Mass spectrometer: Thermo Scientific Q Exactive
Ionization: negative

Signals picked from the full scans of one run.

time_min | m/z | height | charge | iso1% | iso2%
3.27 | 391.197 | 3.6e4 | - | - | -
3.28 | 87.045 | 1.7e5 | - | - | -
3.28 | 166.996 | 1.7e5 | - | - | -
3.28 | 293.176 | 1.4e5 | - | - | -
3.28 | 229.992 | 1.2e5 | - | - | -
3.28 | 297.243 | 9.9e4 | - | - | -
3.28 | 94.030 | 8.0e4 | - | - | -
3.28 | 339.200 | 7.2e4 | - | - | -
3.28 | 292.011 | 6.1e4 | - | - | -
3.28 | 301.166 | 5.9e4 | - | - | -
3.28 | 108.046 | 5.7e4 | - | - | -
3.28 | 321.155 | 4.5e4 | - | - | -
3.28 | 236.096 | 4.4e4 | - | - | -
3.28 | 375.202 | 4.3e4 | - | - | -
3.28 | 255.197 | 3.9e4 | - | - | -
3.28 | 267.090 | 3.4e4 | - | - | -
3.28 | 213.052 | 3.3e4 | - | - | -
3.29 | 143.108 | 2.4e5 | - | - | -
3.29 | 297.153 | 2.3e5 | 1 | 20 | -
3.29 | 131.084 | 2.2e5 | - | - | -
3.29 | 281.248 | 9.4e4 | - | - | -
3.29 | 226.075 | 8.6e4 | - | - | -
3.29 | 299.201 | 8.4e4 | - | - | -
3.29 | 254.034 | 7.4e4 | - | - | -
3.29 | 180.033 | 6.2e4 | - | - | -
3.29 | 119.947 | 6.1e4 | - | - | -
3.29 | 196.011 | 4.9e4 | - | - | -
3.29 | 248.999 | 4.8e4 | - | - | -
3.29 | 199.134 | 4.4e4 | - | - | -
3.29 | 351.166 | 3.6e4 | - | - | -
3.29 | 223.028 | 3.5e4 | - | - | -
3.30 | 115.077 | 2.7e5 | - | - | -
3.30 | 82.030 | 1.5e5 | - | - | -
3.30 | 301.217 | 8.0e4 | - | - | -
3.30 | 430.390 | 7.8e4 | - | - | -
3.30 | 242.078 | 5.3e4 | - | - | -
3.30 | 259.024 | 4.4e4 | - | - | -
3.30 | 283.164 | 4.1e4 | - | - | -
3.31 | 325.184 | 3.6e5 | 1 | 20 | -
3.31 | 256.236 | 2.3e5 | - | - | -
3.31 | 243.124 | 8.7e4 | - | - | -
3.31 | 459.327 | 8.5e4 | - | - | -
3.31 | 211.134 | 5.8e4 | - | - | -
3.31 | 226.012 | 5.7e4 | - | - | -
3.31 | 100.040 | 5.2e4 | - | - | -
3.31 | 363.202 | 5.1e4 | - | - | -
3.31 | 105.046 | 4.5e4 | - | - | -
3.32 | 140.963 | 1.5e5 | - | - | -
3.32 | 291.145 | 7.3e4 | - | - | -
3.32 | 299.150 | 5.0e4 | - | - | -
3.32 | 188.046 | 3.9e4 | - | - | -
3.32 | 269.139 | 3.3e4 | - | - | -
3.33 | 141.070 | 1.7e5 | - | - | -
3.33 | 106.041 | 1.2e5 | - | - | -
3.33 | 145.070 | 1.0e5 | - | - | -
3.33 | 349.187 | 4.6e4 | - | - | -
3.33 | 173.118 | 4.1e4 | - | - | -
3.33 | 176.984 | 3.6e4 | - | - | -
3.34 | 184.098 | 7.8e4 | - | - | -
3.34 | 130.104 | 5.7e4 | - | - | -
3.34 | 162.049 | 4.2e4 | - | - | -
3.35 | 139.076 | 4.6e4 | - | - | -
3.35 | 156.005 | 4.3e4 | - | - | -
3.36 | 153.056 | 3.4e4 | - | - | -
3.37 | 273.134 | 9.2e4 | - | - | -
3.37 | 205.160 | 7.3e4 | - | - | -
3.37 | 233.155 | 7.1e4 | - | - | -
3.37 | 213.094 | 6.3e4 | - | - | -
3.37 | 144.959 | 6.0e4 | - | - | -
3.37 | 167.071 | 5.2e4 | - | - | -
3.37 | 213.186 | 5.0e4 | - | - | -
3.37 | 519.347 | 3.6e4 | - | - | -
3.37 | 172.106 | 3.4e4 | - | - | -
3.38 | 132.092 | 2.6e5 | - | - | -
3.38 | 242.176 | 1.2e5 | - | - | -
3.38 | 213.150 | 7.5e4 | - | - | -
3.38 | 185.155 | 6.6e4 | - | - | -
3.38 | 241.217 | 6.0e4 | - | - | -
3.38 | 170.080 | 4.7e4 | - | - | -
3.38 | 136.991 | 4.6e4 | - | - | -
3.39 | 116.929 | 3.4e5 | - | - | -
3.39 | 114.936 | 2.7e5 | - | - | -
3.39 | 101.061 | 1.9e5 | - | - | -
3.39 | 149.047 | 7.8e4 | - | - | -
3.39 | 124.052 | 6.8e4 | - | - | -
3.39 | 83.001 | 5.6e4 | - | - | -
3.39 | 287.150 | 3.9e4 | - | - | -
3.40 | 156.998 | 7.6e4 | - | - | -
3.40 | 271.228 | 4.9e4 | - | - | -
3.40 | 348.087 | 4.2e4 | - | - | -
3.40 | 271.119 | 3.7e4 | - | - | -
3.40 | 172.958 | 3.5e4 | - | - | -
3.41 | 259.118 | 2.2e5 | 1 | 14 | -
3.41 | 333.155 | 6.3e4 | - | - | -
3.41 | 158.127 | 3.9e4 | - | - | -
3.41 | 405.213 | 3.3e4 | - | - | -
3.42 | 163.024 | 3.6e4 | - | - | -
3.43 | 78.919 | 3.6e4 | - | - | -
3.44 | 257.139 | 5.0e4 | - | - | -
3.44 | 191.108 | 4.0e4 | - | - | -
3.44 | 294.093 | 3.9e4 | - | - | -
3.44 | 117.929 | 3.9e4 | - | - | -
3.46 | 166.996 | 3.5e4 | - | - | -
3.47 | 265.075 | 1.6e5 | - | - | -
3.47 | 152.035 | 4.9e4 | - | - | -
3.47 | 313.165 | 3.3e4 | - | - | -
3.48 | 131.071 | 2.2e5 | - | - | -
3.48 | 109.041 | 1.3e5 | - | - | -
3.49 | 84.009 | 6.3e4 | - | - | -
3.49 | 131.013 | 5.1e4 | - | - | -
3.49 | 163.076 | 3.6e4 | - | - | -
3.50 | 155.108 | 3.9e4 | - | - | -
3.51 | 140.964 | 1.5e5 | - | - | -
3.51 | 193.108 | 3.8e4 | - | - | -
3.51 | 131.043 | 3.6e4 | - | - | -
3.51 | 295.050 | 3.5e4 | - | - | -
3.52 | 199.170 | 2.3e5 | - | - | -
3.52 | 123.964 | 1.0e5 | - | - | -
3.52 | 230.047 | 9.4e4 | - | - | -
3.52 | 227.202 | 9.0e4 | - | - | -
3.52 | 181.966 | 8.1e4 | - | - | -
3.52 | 129.075 | 5.1e4 | - | - | -
3.52 | 241.156 | 4.2e4 | - | - | -
3.52 | 166.984 | 3.6e4 | - | - | -
3.52 | 419.229 | 3.3e4 | - | - | -
3.53 | 114.936 | 2.7e5 | - | - | -
3.54 | 157.123 | 3.4e5 | - | - | -
3.54 | 151.040 | 1.7e5 | - | - | -
3.55 | 140.963 | 1.8e5 | - | - | -
3.56 | 125.061 | 4.7e4 | - | - | -
3.59 | 171.139 | 1.8e5 | - | - | -
3.59 | 91.030 | 3.3e4 | - | - | -
3.61 | 141.071 | 2.0e5 | - | - | -
3.61 | 124.051 | 1.4e5 | - | - | -
3.63 | 245.043 | 2.7e5 | - | - | -
3.63 | 187.107 | 3.5e4 | - | - | -
3.64 | 181.135 | 6.7e4 | - | - | -
3.65 | 164.058 | 1.1e5 | - | - | -
3.66 | 130.135 | 3.5e5 | - | - | -
3.66 | 83.050 | 4.2e4 | - | - | -
3.66 | 277.084 | 3.8e4 | - | - | -
3.71 | 130.134 | 3.7e5 | 1 | 7 | -
3.71 | 141.070 | 2.0e5 | - | - | -
3.72 | 126.056 | 2.0e5 | - | - | -
3.72 | 140.964 | 1.5e5 | - | - | -
3.73 | 269.964 | 3.5e4 | - | - | -
3.74 | 165.034 | 6.0e4 | - | - | -
3.75 | 148.906 | 9.5e4 | - | - | -
3.75 | 204.970 | 3.8e4 | - | - | -
3.77 | 129.092 | 1.1e5 | - | - | -
3.77 | 311.975 | 3.6e4 | - | - | -
3.78 | 124.051 | 2.4e5 | - | - | -
3.78 | 80.917 | 4.0e4 | - | - | -
3.79 | 121.032 | 9.4e4 | - | - | -
3.81 | 151.061 | 6.6e4 | - | - | -
3.82 | 140.963 | 2.1e5 | - | - | -
3.82 | 83.001 | 6.3e4 | - | - | -
3.82 | 310.996 | 5.5e4 | - | - | -
3.83 | 186.104 | 2.2e5 | - | - | -
3.87 | 125.007 | 3.2e5 | - | - | -
3.87 | 150.023 | 1.1e5 | - | - | -
3.87 | 418.000 | 1.1e5 | - | - | -
3.88 | 543.015 | 6.6e4 | - | - | -
3.88 | 499.051 | 4.8e4 | - | - | -
3.88 | 113.989 | 3.9e4 | - | - | -
3.88 | 396.018 | 3.8e4 | - | - | -
3.88 | 646.047 | 3.6e4 | - | - | -
3.89 | 125.004 | 1.3e5 | - | - | -
3.89 | 106.981 | 1.2e5 | - | - | -
3.89 | 81.953 | 6.4e4 | - | - | -
3.89 | 120.976 | 3.2e4 | - | - | -
3.90 | 141.071 | 2.2e5 | - | - | -
3.90 | 103.004 | 1.9e5 | - | - | -
3.90 | 111.947 | 5.8e4 | - | - | -
3.90 | 521.033 | 5.8e4 | - | - | -
3.90 | 564.997 | 4.7e4 | - | - | -
3.90 | 187.003 | 3.7e4 | - | - | -
3.90 | 162.982 | 3.2e4 | - | - | -
3.91 | 83.001 | 5.3e4 | - | - | -
3.92 | 140.964 | 2.2e5 | - | - | -
3.92 | 124.991 | 1.3e5 | - | - | -
3.92 | 273.000 | 7.4e4 | - | - | -
3.92 | 119.050 | 6.9e4 | - | - | -
3.92 | 250.145 | 4.3e4 | - | - | -
3.92 | 272.007 | 4.1e4 | - | - | -
3.93 | 184.008 | 3.4e4 | - | - | -
3.94 | 163.040 | 8.7e4 | - | - | -
3.94 | 187.072 | 6.5e4 | - | - | -
3.94 | 208.025 | 5.3e4 | - | - | -
3.94 | 120.018 | 4.7e4 | - | - | -
3.94 | 353.007 | 4.3e4 | - | - | -
3.94 | 142.925 | 3.3e4 | - | - | -
3.95 | 114.936 | 3.0e5 | - | - | -
3.95 | 164.035 | 2.6e5 | - | - | -
3.95 | 158.072 | 4.7e4 | - | - | -
3.96 | 130.040 | 1.4e5 | - | - | -
3.97 | 179.989 | 4.6e4 | - | - | -
3.97 | 137.987 | 4.1e4 | - | - | -
3.98 | 140.963 | 2.7e5 | - | - | -
3.98 | 140.994 | 6.6e4 | - | - | -
3.99 | 262.069 | 8.6e4 | - | - | -
3.99 | 123.992 | 4.6e4 | - | - | -
3.99 | 130.134 | 1.3e5 | - | - | -
4.06 | 138.020 | 3.7e5 | - | - | -
4.06 | 122.025 | 9.1e4 | - | - | -
4.07 | 130.040 | 7.5e4 | - | - | -
4.07 | 327.063 | 6.7e4 | - | - | -
4.07 | 376.968 | 3.5e4 | - | - | -
4.08 | 208.985 | 3.8e5 | - | - | -
4.08 | 148.906 | 1.3e5 | - | - | -
4.09 | 114.936 | 3.1e5 | - | - | -
4.09 | 202.048 | 4.0e4 | - | - | -
4.13 | 148.906 | 1.7e5 | - | - | -
4.14 | 114.936 | 3.3e5 | - | - | -
4.14 | 167.016 | 7.8e4 | - | - | -
4.14 | 83.001 | 4.6e4 | - | - | -
4.17 | 123.964 | 2.0e5 | - | - | -
4.17 | 211.000 | 1.8e5 | - | - | -
4.19 | 168.013 | 2.1e5 | - | - | -
4.20 | 182.920 | 5.9e4 | - | - | -
4.21 | 148.906 | 1.7e5 | - | - | -
4.21 | 159.939 | 1.3e5 | - | - | -
4.22 | 161.936 | 5.0e4 | - | - | -
4.23 | 123.989 | 7.1e4 | - | - | -
4.25 | 114.936 | 3.7e5 | - | - | -
4.25 | 116.032 | 1.7e5 | - | - | -
4.25 | 182.921 | 1.6e5 | - | - | -
4.25 | 123.858 | 5.3e4 | - | - | -
4.25 | 150.026 | 3.3e4 | - | - | -
4.26 | 141.070 | 2.8e5 | - | - | -
4.26 | 116.112 | 1.9e5 | - | - | -
4.26 | 221.800 | 3.3e4 | - | - | -
4.27 | 151.023 | 6.0e4 | - | - | -
4.27 | 125.945 | 3.6e4 | - | - | -
4.28 | 126.904 | 3.7e4 | - | - | -
4.30 | 123.946 | 6.4e4 | - | - | -
4.30 | 163.015 | 5.0e4 | - | - | -
4.31 | 247.843 | 3.7e4 | - | - | -
4.32 | 140.963 | 2.6e5 | - | - | -
4.32 | 123.963 | 2.0e5 | - | - | -
4.33 | 79.957 | 3.8e5 | - | - | -
4.33 | 210.016 | 1.2e5 | - | - | -
4.33 | 253.031 | 7.7e4 | - | - | -
4.33 | 130.040 | 4.5e4 | - | - | -
4.33 | 246.003 | 4.5e4 | - | - | -
4.33 | 164.000 | 3.9e4 | - | - | -
4.33 | 214.833 | 3.7e4 | - | - | -
4.34 | 222.016 | 3.4e5 | - | - | -
4.34 | 166.014 | 2.8e5 | - | - | -
4.34 | 222.096 | 1.3e5 | - | - | -
4.34 | 224.031 | 5.5e4 | - | - | -
4.34 | 238.877 | 3.5e4 | - | - | -
4.36 | 116.031 | 3.2e5 | - | - | -
4.36 | 137.987 | 3.6e4 | - | - | -
4.37 | 124.051 | 3.2e5 | - | - | -
4.37 | 213.015 | 6.5e4 | - | - | -
4.37 | 221.100 | 6.3e4 | - | - | -
4.37 | 120.976 | 3.6e4 | - | - | -
4.37 | 176.984 | 3.6e4 | - | - | -
4.37 | 108.022 | 3.4e4 | - | - | -
4.38 | 120.979 | 8.9e4 | - | - | -
4.38 | 281.108 | 7.3e4 | - | - | -
4.38 | 136.017 | 5.6e4 | - | - | -
4.38 | 193.025 | 4.3e4 | - | - | -
4.39 | 103.025 | 1.2e5 | - | - | -
4.39 | 180.030 | 1.1e5 | - | - | -
4.39 | 119.934 | 4.8e4 | - | - | -
4.39 | 120.017 | 4.0e4 | - | - | -
4.39 | 207.990 | 3.7e4 | - | - | -
4.39 | 96.009 | 3.3e4 | - | - | -
4.39 | 162.067 | 3.3e4 | - | - | -
4.40 | 113.061 | 2.3e5 | - | - | -
4.40 | 121.972 | 1.7e5 | - | - | -
4.40 | 165.030 | 1.1e5 | - | - | -
4.40 | 191.092 | 5.4e4 | - | - | -
4.40 | 212.031 | 4.3e4 | - | - | -
4.40 | 315.145 | 4.2e4 | - | - | -
4.40 | 195.077 | 4.1e4 | - | - | -
4.40 | 200.023 | 3.6e4 | - | - | -
4.40 | 163.988 | 3.6e4 | - | - | -
4.40 | 153.031 | 3.5e4 | - | - | -
4.41 | 135.971 | 1.9e5 | - | - | -
4.41 | 177.077 | 1.7e5 | - | - | -
4.41 | 95.025 | 9.2e4 | - | - | -
4.41 | 305.160 | 8.8e4 | - | - | -
4.41 | 289.129 | 6.9e4 | - | - | -
4.41 | 139.015 | 6.3e4 | - | - | -
4.41 | 146.025 | 6.0e4 | - | - | -
4.41 | 335.171 | 5.7e4 | - | - | -
4.41 | 83.001 | 5.5e4 | - | - | -
4.41 | 204.970 | 5.3e4 | - | - | -
4.41 | 379.197 | 4.9e4 | - | - | -
4.41 | 361.187 | 4.9e4 | - | - | -
4.41 | 373.187 | 3.8e4 | - | - | -
4.41 | 368.156 | 3.8e4 | - | - | -
4.41 | 196.011 | 3.7e4 | - | - | -
4.41 | 245.139 | 3.6e4 | - | - | -
4.41 | 139.051 | 3.3e4 | - | - | -
4.42 | 198.075 | 3.7e5 | 1 | 8 | -
4.42 | 123.963 | 3.5e5 | - | - | -
4.42 | 155.071 | 2.4e5 | - | - | -
4.42 | 143.991 | 2.4e5 | - | - | -
4.42 | 127.040 | 1.4e5 | - | - | -
4.42 | 190.036 | 1.2e5 | - | - | -
4.42 | 161.885 | 1.0e5 | - | - | -
4.42 | 317.160 | 9.2e4 | - | - | -
4.42 | 363.202 | 9.0e4 | - | - | -
4.42 | 241.108 | 7.9e4 | - | - | -
4.42 | 102.020 | 7.0e4 | - | - | -
4.42 | 333.156 | 6.8e4 | - | - | -
4.42 | 275.150 | 6.3e4 | - | - | -
4.42 | 137.991 | 6.2e4 | - | - | -
4.42 | 87.020 | 5.6e4 | - | - | -
4.42 | 347.171 | 5.6e4 | - | - | -
4.42 | 331.176 | 5.4e4 | - | - | -
4.42 | 375.202 | 5.3e4 | - | - | -
4.42 | 198.954 | 5.3e4 | - | - | -
4.42 | 163.882 | 5.3e4 | - | - | -
4.42 | 168.030 | 5.2e4 | - | - | -
4.42 | 95.050 | 5.1e4 | - | - | -
4.42 | 236.096 | 4.6e4 | - | - | -
4.42 | 195.102 | 4.5e4 | - | - | -
4.42 | 349.187 | 4.4e4 | - | - | -
4.42 | 120.987 | 4.4e4 | - | - | -
4.42 | 405.213 | 4.4e4 | - | - | -
4.42 | 421.244 | 4.2e4 | - | - | -
4.42 | 225.052 | 4.0e4 | - | - | -
4.42 | 257.103 | 3.5e4 | - | - | -
4.42 | 319.140 | 3.5e4 | - | - | -
4.42 | 138.056 | 3.3e4 | - | - | -
4.42 | 289.166 | 3.3e4 | - | - | -
4.42 | 196.025 | 3.3e4 | - | - | -
4.42 | 319.176 | 3.2e4 | - | - | -
4.43 | 124.984 | 3.4e5 | - | - | -
4.43 | 138.988 | 2.4e5 | - | - | -
4.43 | 163.024 | 1.0e5 | - | - | -
4.43 | 178.089 | 1.0e5 | - | - | -
4.43 | 164.984 | 7.3e4 | - | - | -
4.43 | 111.045 | 6.7e4 | - | - | -
4.43 | 183.037 | 6.1e4 | - | - | -
4.43 | 201.049 | 5.9e4 | - | - | -
4.43 | 303.145 | 4.8e4 | - | - | -
4.43 | 137.061 | 4.7e4 | - | - | -
4.43 | 199.009 | 4.2e4 | - | - | -
4.44 | 124.052 | 3.3e5 | - | - | -
4.44 | 114.056 | 3.1e5 | - | - | -
4.44 | 215.051 | 1.5e5 | - | - | -
4.44 | 123.057 | 1.2e5 | - | - | -
4.44 | 150.921 | 1.1e5 | - | - | -
4.44 | 187.003 | 9.7e4 | - | - | -
4.44 | 217.108 | 9.2e4 | - | - | -
4.44 | 147.066 | 6.6e4 | - | - | -
4.44 | 161.884 | 6.2e4 | - | - | -
4.44 | 85.004 | 6.1e4 | - | - | -
4.44 | 261.134 | 4.8e4 | - | - | -
4.44 | 101.981 | 4.5e4 | - | - | -
4.44 | 331.140 | 3.3e4 | - | - | -
4.45 | 97.066 | 1.9e5 | - | - | -
4.45 | 181.009 | 9.1e4 | - | - | -
4.45 | 205.004 | 5.7e4 | - | - | -
4.45 | 152.919 | 5.6e4 | - | - | -
4.45 | 122.035 | 5.0e4 | - | - | -
4.45 | 133.992 | 4.8e4 | - | - | -
4.45 | 345.192 | 3.6e4 | - | - | -
4.45 | 271.119 | 3.4e4 | - | - | -
4.46 | 159.887 | 2.6e5 | - | - | -
4.46 | 136.862 | 1.9e5 | - | - | -
4.46 | 281.098 | 9.0e4 | - | - | -
4.46 | 426.198 | 5.0e4 | - | - | -
4.46 | 165.067 | 4.1e4 | - | - | -
4.46 | 391.197 | 3.7e4 | - | - | -
4.46 | 191.108 | 3.7e4 | - | - | -
4.46 | 230.103 | 3.6e4 | - | - | -
4.46 | 419.228 | 3.5e4 | - | - | -
4.47 | 164.042 | 2.6e5 | - | - | -
4.47 | 277.129 | 1.4e5 | - | - | -
4.47 | 151.051 | 4.1e4 | - | - | -
4.47 | 287.150 | 3.9e4 | - | - | -
4.47 | 116.058 | 3.7e4 | - | - | -
4.47 | 146.054 | 3.5e4 | - | - | -
4.47 | 141.030 | 3.3e4 | - | - | -
4.47 | 203.056 | 3.3e4 | - | - | -
4.48 | 116.031 | 2.1e5 | - | - | -
4.48 | 110.025 | 5.0e4 | - | - | -
4.49 | 118.030 | 3.8e4 | - | - | -
4.49 | 118.970 | 3.3e4 | - | - | -
4.50 | 148.906 | 3.3e5 | - | - | -
4.51 | 226.012 | 3.5e4 | - | - | -
4.52 | 140.963 | 2.8e5 | - | - | -
4.52 | 141.070 | 2.6e5 | - | - | -
4.52 | 123.963 | 1.7e5 | - | - | -
4.53 | 123.858 | 6.6e4 | - | - | -
4.53 | 125.855 | 4.8e4 | - | - | -
4.54 | 269.964 | 4.6e4 | - | - | -
4.54 | 98.949 | 4.1e4 | - | - | -
4.55 | 105.961 | 6.3e4 | - | - | -
4.58 | 254.982 | 9.4e4 | - | - | -
4.60 | 140.963 | 1.8e5 | - | - | -
4.60 | 116.031 | 1.1e5 | - | - | -
4.61 | 123.989 | 7.6e4 | - | - | -
